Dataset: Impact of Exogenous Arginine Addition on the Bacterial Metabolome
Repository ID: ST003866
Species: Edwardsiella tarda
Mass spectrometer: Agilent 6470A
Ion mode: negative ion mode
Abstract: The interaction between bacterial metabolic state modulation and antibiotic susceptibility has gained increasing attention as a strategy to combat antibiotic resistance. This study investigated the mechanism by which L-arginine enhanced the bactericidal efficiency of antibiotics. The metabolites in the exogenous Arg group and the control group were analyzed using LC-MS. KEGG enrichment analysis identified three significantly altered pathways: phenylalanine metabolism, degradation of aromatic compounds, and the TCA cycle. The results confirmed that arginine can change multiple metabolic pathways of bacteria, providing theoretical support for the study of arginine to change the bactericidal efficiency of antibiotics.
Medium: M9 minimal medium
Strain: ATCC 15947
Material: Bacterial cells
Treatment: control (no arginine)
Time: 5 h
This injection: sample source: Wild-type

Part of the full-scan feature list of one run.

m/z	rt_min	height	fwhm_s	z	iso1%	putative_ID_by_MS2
905.565	9.38	2.2e7	3	1	52	C42H87N2O14P2-
113.069	9.38	1.7e7	5	-	-
100.932	9.38	1.6e7	7	-	-
281.248	9.38	1.1e7	5	1	21
421.085	9.38	1.1e7	3	-	-
552.202	9.38	7.3e6	4	1	43
113.072	9.38	7.2e6	4	-	-
520.264	9.39	2.7e7	5	1	26
421.288	9.39	9.6e6	3	-	-
599.346	9.40	1.5e7	5	1	32
536.298	9.41	1.2e7	5	1	29
492.272	9.42	8.8e6	5	1	33
557.210	9.44	7.2e6	8	1	26
489.223	9.45	6.5e7	8	1	23	C21H39NaO9P-
100.932	9.45	1.5e7	2	-	-
450.262	9.45	7.9e6	24	1	32	LPE 16:1, C21H42NO7P [M-H]-
112.984	9.50	4.4e7	15	1	3
100.932	9.50	1.5e7	3	-	-
594.305	9.51	8.1e7	9	1	29	C27H49NO11P-
152.995	9.52	8.9e6	7	1	5
100.932	9.55	1.5e7	3	-	-
227.201	9.55	1.1e7	7	1	14
449.230	9.56	1.2e7	7	1	27	C21H38O8P-
478.294	9.58	5.5e8	5	1	29
546.281	9.58	2.8e7	5	1	27
281.248	9.58	1.1e7	5	1	17
119.573	9.58	6.3e6	5	-	-
409.235	9.60	4.8e7	9	1	22	C19H38O7P-
619.299	9.60	2.6e7	7	1	30
108.812	9.60	1.4e7	2	-	-
495.273	9.61	1.6e9	5	1	28
483.272	9.61	1.7e8	6	1	24
506.287	9.61	7.3e7	4	1	27
575.309	9.61	5.7e7	5	1	25
447.251	9.61	4.8e7	5	1	26
578.309	9.61	3.8e7	5	1	31
560.299	9.61	2.8e7	6	1	35
123.818	9.61	1.9e7	5	-	-
563.259	9.61	1.8e7	9	1	26
592.325	9.61	1.8e7	5	1	32
339.199	9.61	1.3e7	5	1	21
576.292	9.61	1.1e7	5	1	31
608.320	9.61	1.0e7	5	1	35
523.267	9.61	8.9e6	5	1	31
123.821	9.61	7.6e6	4	-	-
991.554	9.61	6.3e6	3	1	53	C46H89O18P2-
492.272	9.62	8.0e7	6	1	27
931.533	9.63	2.9e7	4	1	46
509.287	9.65	2.5e7	9	1	37
558.283	9.65	8.9e6	15	-	-
435.266	9.66	3.2e8	35	-	-
435.224	9.66	6.3e7	29	-	-
435.217	9.66	4.8e7	30	-	-
432.549	9.66	2.6e7	6	-	-
535.176	9.66	1.9e7	10	1	35
185.021	9.68	1.1e7	20	-	-
435.252	9.69	8.1e9	30	1	20	C21H40O7P-
267.233	9.69	7.5e8	19	1	21
108.813	9.69	8.6e7	30	-	-
108.815	9.69	3.6e7	29	-	-
893.494	9.69	3.0e7	14	1	53
109.063	9.69	1.9e7	7	-	-
871.512	9.69	3.4e8	10	1	47	C42H81O14P2-
857.496	9.69	4.3e7	9	1	41
914.554	9.69	1.3e7	6	1	53
900.538	9.69	8.4e6	13	1	47
436.093	9.71	8.7e6	8	3	112
115.919	9.71	5.7e7	2	-	-
436.298	9.71	7.0e6	33	-	-
435.418	9.72	4.9e7	14	1	20
435.074	9.73	3.3e7	2	3	68
109.066	9.73	1.7e7	9	-	-
109.066	9.73	7.2e6	3	-	-
436.077	9.73	6.8e6	8	3	69
375.274	9.73	1.1e7	4	1	24
253.217	9.76	1.8e7	10	1	18
435.186	9.77	1.4e7	10	-	-
971.782	9.77	6.5e6	12	-	-
436.290	9.79	1.2e7	26	-	-
503.238	9.81	1.7e8	29	-	-
581.526	9.81	9.1e6	14	1	44
435.407	9.82	1.1e7	1	-	-
100.932	9.85	2.1e7	18	-	-
100.932	9.88	2.6e7	18	-	-
435.429	9.88	2.4e7	3	1	17
375.274	9.89	8.0e7	5	1	21
116.927	9.89	4.4e7	25	-	-
112.984	9.89	3.8e7	10	-	-
435.413	9.89	3.3e7	4	1	20
116.919	9.89	1.1e7	63	1	8
132.922	9.90	2.3e7	32	-	-
560.297	9.90	2.6e7	6	1	30
365.245	9.90	1.1e7	5	1	21
492.310	9.91	7.7e8	5	1	29
295.263	9.91	3.8e7	5	1	24
435.176	9.91	6.5e6	5	-	-
123.077	9.92	8.2e6	5	-	-
423.268	9.92	7.1e6	2	-	-
928.569	9.94	3.5e7	5	1	50
654.362	9.94	1.3e7	4	-	-
506.323	9.94	8.9e6	4	1	31
423.253	9.95	7.5e8	5	1	25
255.232	9.95	8.4e7	5	1	17
435.432	9.95	1.3e7	3	-	-
105.813	9.95	8.2e6	5	-	-
491.238	9.96	2.1e7	4	1	26
859.512	9.96	3.0e7	5	1	48
435.413	9.97	3.0e7	3	1	20
423.268	9.99	6.3e6	3	-	-
871.512	10.01	1.4e8	12	1	45
480.308	10.01	1.9e7	4	1	30
435.318	10.01	1.4e7	3	-	-
435.176	10.01	1.0e7	5	1	18
435.336	10.01	6.3e6	5	-	-
893.494	10.02	2.4e7	9	1	48
435.196	10.02	1.4e7	7	1	21
437.981	10.03	2.2e7	4	-	-
432.547	10.03	2.1e7	4	-	-
435.168	10.03	6.1e6	4	-	-
435.095	10.03	2.2e7	2	-	-
436.423	10.03	8.5e6	2	-	-
504.242	10.04	4.2e7	29	1	18
112.984	10.04	3.6e7	5	-	-
132.922	10.04	2.2e7	23	-	-
435.186	10.04	1.1e7	1	1	19
167.010	10.04	6.5e6	18	-	-
435.077	10.05	3.0e7	5	1	21
435.431	10.07	1.6e7	3	-	-
950.551	10.11	7.1e6	7	1	57
492.309	10.12	1.3e9	6	1	31
928.570	10.12	8.6e7	6	1	51
985.627	10.12	2.7e7	4	1	63
123.077	10.12	1.6e7	5	-	-
561.299	10.12	1.0e7	6	1	20
535.176	10.12	9.7e6	15	-	-
123.080	10.12	6.6e6	4	-	-
592.233	10.12	6.5e6	5	1	41
295.263	10.13	2.6e7	6	1	21
492.105	10.13	8.3e6	5	-	-
560.296	10.14	3.5e7	6	-	-
435.417	10.16	2.6e7	5	-	-
506.324	10.16	2.3e7	4	1	27
435.079	10.19	2.2e7	5	-	-
437.979	10.19	1.4e7	3	-	-
435.176	10.19	7.0e6	4	-	-
509.287	10.19	1.6e7	16	-	-
435.195	10.19	1.1e7	6	1	21
894.497	10.20	7.5e6	12	-	-
100.932	10.21	2.2e7	3	-	-
480.308	10.22	4.5e7	4	1	25
435.307	10.22	9.6e6	3	-	-
435.187	10.23	6.2e6	2	-	-
893.494	10.23	1.7e7	13	-	-
639.214	10.23	1.2e7	16	-	-
572.230	10.24	6.8e6	17	-	-
435.097	10.25	8.2e6	8	-	-
435.288	10.27	2.4e7	3	-	-
571.226	10.28	2.6e7	17	-	-
435.307	10.28	7.5e6	2	-	-
435.085	10.32	1.7e7	3	1	19
100.932	10.33	1.8e7	4	-	-
435.413	10.33	1.5e7	2	-	-
558.283	10.34	1.3e7	17	1	30
335.220	10.35	2.4e7	4	1	20
435.408	10.36	7.3e6	3	-	-
255.233	10.43	1.0e8	5	1	18
323.220	10.44	3.6e7	5	1	19	C17H32NaO4-
355.157	10.44	8.8e6	5	1	26
391.208	10.44	6.6e6	5	1	20
463.246	10.49	1.2e7	16	-	-
425.258	10.51	1.0e7	21	-	-
403.225	10.52	7.3e6	23	1	25
424.256	10.54	6.7e7	21	-	-
491.238	10.55	2.4e7	18	1	23
403.306	10.57	4.7e7	5	1	25
116.919	10.58	9.2e6	6	-	-
144.922	10.62	6.4e6	14	-	-
281.248	10.65	2.7e7	11	1	19
449.268	10.66	1.6e8	17	1	26	C22H42O7P-
115.919	10.68	1.1e8	58	-	-
517.254	10.69	1.8e7	16	1	25	C23H43NaO9P-
451.272	10.69	7.0e6	16	-	-
115.922	10.72	1.1e7	6	-	-
403.307	10.74	1.4e8	5	1	27
393.277	10.74	1.3e7	5	1	24
457.225	10.74	1.1e7	5	1	33
130.943	10.76	1.9e8	8	1	1
115.920	10.76	1.8e8	6	1	0
100.932	10.76	5.2e7	9	-	-
132.922	10.76	4.6e7	9	-	-
131.943	10.76	2.4e7	8	-	-
116.920	10.76	2.3e7	8	1	7
128.948	10.76	1.0e7	8	-	-
113.925	10.76	8.4e6	9	-	-
101.932	10.76	6.7e6	8	-	-
489.277	10.77	7.2e6	8	1	33
384.935	10.94	2.2e7	50	1	7
452.922	10.94	1.7e7	49	-	-
520.909	10.94	1.2e7	47	-	-
588.897	10.94	9.1e6	46	-	-
